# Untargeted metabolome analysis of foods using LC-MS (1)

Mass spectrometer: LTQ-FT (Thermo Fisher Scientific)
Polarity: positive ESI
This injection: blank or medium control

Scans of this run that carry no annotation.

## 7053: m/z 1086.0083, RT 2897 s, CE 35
# M/Z	Abundance [%]
397.8779	49
429.4250	21
982.2489	19
1039.7233	25
1049.9431	100
1063.3445	88
1067.7679	64

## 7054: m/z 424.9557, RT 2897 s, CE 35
# M/Z	Abundance [%]
153.0162	7
225.0994	6
243.1800	9
284.1945	5
294.9681	10
319.3185	3
322.0435	7
338.1023	7
344.1827	4
364.3846	8
365.1062	3
369.2478	6
371.0576	3
379.1452	14
380.2206	7
386.1516	2
387.1783	3
397.3793	4
406.1414	28
407.3179	100
410.9736	18
412.3538	15

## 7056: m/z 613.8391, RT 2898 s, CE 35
# M/Z	Abundance [%]
313.1996	11
356.3408	18
397.3558	31
446.6745	53
473.1775	15
517.4120	34
539.1482	16
555.4354	14
593.5919	43
596.1603	83
599.4491	100

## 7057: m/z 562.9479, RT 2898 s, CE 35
# M/Z	Abundance [%]
524.8729	45
527.1749	100

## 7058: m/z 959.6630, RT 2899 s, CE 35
# M/Z	Abundance [%]
394.9590	14
754.4918	26
883.6763	63
943.0671	100

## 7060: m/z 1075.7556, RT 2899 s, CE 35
# M/Z	Abundance [%]
647.2420	100
794.1971	31
889.9681	20
1014.8521	85
1026.4204	37
1053.8118	22

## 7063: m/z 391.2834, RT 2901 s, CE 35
# M/Z	Abundance [%]
148.9694	100
150.0699	16
167.0431	97
167.9734	13
171.0423	10
249.3052	18
256.2596	5
279.2576	19
279.9879	23
311.2209	29
325.0657	5
343.3379	26
351.2309	7
357.2238	30
375.0465	25
377.3253	4
378.1695	19

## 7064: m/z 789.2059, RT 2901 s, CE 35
# M/Z	Abundance [%]
312.8267	15
647.8251	41
689.1429	28
693.1165	62
709.1912	10
752.7325	100
770.6768	15
771.4055	13

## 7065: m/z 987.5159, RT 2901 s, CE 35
# M/Z	Abundance [%]
352.9979	15
358.3565	49
455.1210	25
754.4972	42
785.6554	83
849.4753	31
860.2628	100
926.1034	59
948.7297	33
966.9897	61

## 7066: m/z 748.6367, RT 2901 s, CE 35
# M/Z	Abundance [%]
426.1029	88
597.9255	53
636.8574	70
705.2921	100
731.8557	43

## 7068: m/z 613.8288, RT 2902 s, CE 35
# M/Z	Abundance [%]
473.5005	38
495.2484	26
531.8599	15
574.4850	100
577.0326	12
595.7944	69

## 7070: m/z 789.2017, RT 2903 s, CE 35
# M/Z	Abundance [%]
657.3249	100
662.8788	48
686.9744	31
693.6068	18
744.8748	47
747.5607	31
753.1682	83
